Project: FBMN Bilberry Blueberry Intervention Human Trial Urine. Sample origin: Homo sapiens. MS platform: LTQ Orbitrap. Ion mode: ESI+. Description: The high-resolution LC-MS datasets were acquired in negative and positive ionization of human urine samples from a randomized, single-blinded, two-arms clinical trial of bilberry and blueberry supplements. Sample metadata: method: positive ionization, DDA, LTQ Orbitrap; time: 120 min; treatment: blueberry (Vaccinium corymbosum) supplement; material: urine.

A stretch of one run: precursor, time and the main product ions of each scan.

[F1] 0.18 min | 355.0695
strong (>30%): 266.999 285.009 341.395
medium (5-30%): 128.915 128.927 128.951 128.997 129.017 129.051 129.094 143.017 192.779 192.805 192.858 192.878 262.739 268.978 318.676 341.303 341.350 343.167 348.915

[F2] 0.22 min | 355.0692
strong (>30%): 266.999 285.009 341.384
medium (5-30%): 128.901 128.912 128.921 128.935 128.951 128.967 128.981 128.988 129.001 129.035 129.069 143.020 192.782 192.836 262.755 268.977 341.274 343.185 353.171

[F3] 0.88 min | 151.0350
strong (>30%): 112.006
medium (5-30%): 53.945 53.947 53.957 53.958 53.966 53.969 53.975 53.978 53.988 53.998 54.002 54.008 54.019 54.031 130.017
weak (<5%): 53.990 53.993 54.005 54.042 54.053

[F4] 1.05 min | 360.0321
strong (>30%): 186.016 341.356
medium (5-30%): 128.905 128.933 128.941 128.949 128.982 128.996 129.019 129.041 129.061 129.105 143.037 168.006 191.771 192.803 192.883 201.884 262.744 307.688 341.302 343.176

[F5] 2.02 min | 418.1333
strong (>30%): 242.099 341.358
medium (5-30%): 128.907 128.920 128.939 128.962 128.977 129.025 129.037 129.066 129.109 143.027 156.973 192.788 192.813 192.833 262.747 318.280 341.312 343.182 348.952 353.189

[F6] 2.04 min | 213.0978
strong (>30%): 185.103
medium (5-30%): 53.959 53.962 53.965 53.968 53.971 53.977 53.983 53.986 53.991 53.993 53.996 53.998 54.001 54.005 54.010 54.016 54.021 54.031 54.042 143.024 167.081

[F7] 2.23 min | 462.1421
strong (>30%): 286.110 341.314
medium (5-30%): 128.863 128.877 128.887 128.906 128.958 129.004 143.033 192.814 250.090 262.745 307.677 318.379 343.174 348.955
weak (<5%): 128.938 192.865 220.231 353.202

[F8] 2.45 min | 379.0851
strong (>30%): 203.053 341.368
medium (5-30%): 128.914 128.957 128.978 128.989 129.014 129.062 129.076 130.865 143.032 192.797 192.816 192.845 192.901 199.021 262.747 281.013 341.254 343.178 348.935 349.833

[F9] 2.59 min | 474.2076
strong (>30%): 298.175
medium (5-30%): 128.903 128.927 128.978 143.035 191.770 192.801 262.731 280.165 341.357 343.160 467.077
weak (<5%): 128.885 129.006 129.024 129.067 192.772 348.948

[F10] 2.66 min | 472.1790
strong (>30%): 296.149 341.324
medium (5-30%): 128.874 128.883 128.900 128.941 128.959 128.986 129.028 143.036 190.946 190.985 190.999 191.771 192.776 262.733 307.687 318.344 341.265 341.369 343.160 467.074

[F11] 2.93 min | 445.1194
strong (>30%): 341.363 429.088
medium (5-30%): 128.833 128.853 128.869 128.883 128.894 128.912 128.957 128.986 129.004 143.031 156.976 168.146 262.729 307.678 318.366 341.017 343.154 348.942 353.189 359.031

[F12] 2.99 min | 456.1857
strong (>30%): 221.081 397.112
medium (5-30%): 143.031 341.352 343.162
weak (<5%): 128.915 128.958 307.676

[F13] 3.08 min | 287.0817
strong (>30%): 177.067
medium (5-30%): 70.921 128.887 128.899 128.948 128.970 128.985 129.004 129.046 143.025 192.776 262.743
weak (<5%): 114.950 128.932 147.131 156.972 249.043

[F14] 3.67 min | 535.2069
strong (>30%): 210.128
medium (5-30%): 191.089 192.095 193.101

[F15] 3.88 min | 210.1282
strong (>30%): 192.095 193.101
medium (5-30%): 53.939 53.947 53.950 53.953 53.958 53.961 53.967 53.971 53.976 53.980 53.984 53.987 53.989 53.993 53.998 54.010 54.017 54.021 54.029 191.089

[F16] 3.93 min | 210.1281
strong (>30%): 192.095 193.102
medium (5-30%): 53.951 53.953 53.959 53.962 53.965 53.969 53.972 53.974 53.976 53.981 53.985 53.998 54.009 54.010 54.018 54.024 54.035 54.047 143.025 191.089

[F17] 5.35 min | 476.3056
strong (>30%): 459.279
medium (5-30%): 128.935 143.035 191.769 341.349 467.088
weak (<5%): 128.911 129.032 343.164 353.210

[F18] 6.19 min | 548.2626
strong (>30%): 341.398 502.253
medium (5-30%): 143.044 191.781 192.780 192.943 220.096 262.744 300.119 341.359 343.176 345.178 348.944 353.238 372.212 464.202 467.098 473.236 474.951 492.197 504.272 530.248

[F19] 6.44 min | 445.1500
strong (>30%): 269.115 341.345 429.088
medium (5-30%): 128.935 128.941 128.952 129.010 129.020 129.053 143.047 173.089 192.825 192.849 192.907 192.983 251.128 252.132 262.726 318.333 343.151 353.268 365.231

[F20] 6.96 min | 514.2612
strong (>30%): 341.391 375.180 496.198
medium (5-30%): 143.033 168.155 192.778 192.815 192.851 230.046 262.744 303.196 318.384 343.176 348.921 353.207 357.167 383.848 393.191 467.098 474.915 478.187 497.258

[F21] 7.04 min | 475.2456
strong (>30%): 253.143 298.200
medium (5-30%): 164.037 169.122 314.231 341.386 346.204 467.075
weak (<5%): 173.075 353.212

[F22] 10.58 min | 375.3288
strong (>30%): 313.237
medium (5-30%): 128.853 128.863 128.877 128.897 128.927 128.940 128.949 128.959 128.999 143.029 211.206 262.748 307.673 318.205 341.388 341.425 343.177 357.169
weak (<5%): 318.269 318.356 353.193

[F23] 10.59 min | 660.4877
strong (>30%): 643.462
medium (5-30%): 192.839 192.913 262.745 273.241 307.673 318.233 341.315 341.356 343.173 348.937 353.206 467.100 474.941 503.304 572.115 589.674 624.058 624.425 628.959 645.351
weak (<5%): 635.802

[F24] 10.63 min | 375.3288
strong (>30%): 313.236
medium (5-30%): 94.961 128.858 128.871 128.889 128.899 128.914 128.946 128.954 128.968 128.981 143.029 192.839 211.205 262.742 284.320 341.317 343.172 348.933
weak (<5%): 111.915 115.039 322.923

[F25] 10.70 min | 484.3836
strong (>30%): 467.356
medium (5-30%): 128.906 128.913 128.986 129.034 143.027 192.769 192.852 262.729 341.355 343.158 467.074 474.947
weak (<5%): 128.858 128.955 143.020 318.248 318.267 466.927

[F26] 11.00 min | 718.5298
strong (>30%): 341.422 701.503
medium (5-30%): 192.777 192.794 243.233 262.745 265.164 287.261 318.351 343.178 348.925 467.102 474.924 547.333 572.107 624.040 636.485 672.626 683.894
weak (<5%): 329.860 428.373 636.095

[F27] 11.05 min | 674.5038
strong (>30%): 657.477
medium (5-30%): 192.791 243.233 262.741 287.259 318.203 318.367 343.173 353.199 441.785 467.094 474.938 503.310 569.422 572.113 613.892 672.615
weak (<5%): 192.895 324.385 395.374 572.203 624.067

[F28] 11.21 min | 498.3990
strong (>30%): 481.372
medium (5-30%): 128.921 128.939 128.968 128.982 129.004 129.037 143.030 156.976 168.148 192.787 192.819 192.838 192.868 262.732 307.673 318.315 327.206 343.158 467.075 467.218 474.950

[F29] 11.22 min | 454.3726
strong (>30%): 437.346
medium (5-30%): 128.904 128.946 128.969 128.982 129.019 129.061 143.027 192.825 262.742 307.668 343.174
weak (<5%): 128.960 156.973 192.775 192.808 192.878 318.278 341.368 348.942 363.791 430.868

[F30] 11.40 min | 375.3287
strong (>30%): 313.237 341.415
medium (5-30%): 128.922 128.930 128.942 128.963 128.985 128.996 129.018 129.029 129.063 129.075 143.042 191.779 192.822 192.847 192.900 211.205 262.741 318.333 343.174 348.923

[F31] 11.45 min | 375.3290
strong (>30%): 313.237 341.425
medium (5-30%): 128.911 128.950 128.966 128.988 129.005 129.019 129.062 143.042 168.151 191.779 192.803 192.831 211.205 262.736 307.699 318.275 341.308 343.162 348.938 357.168
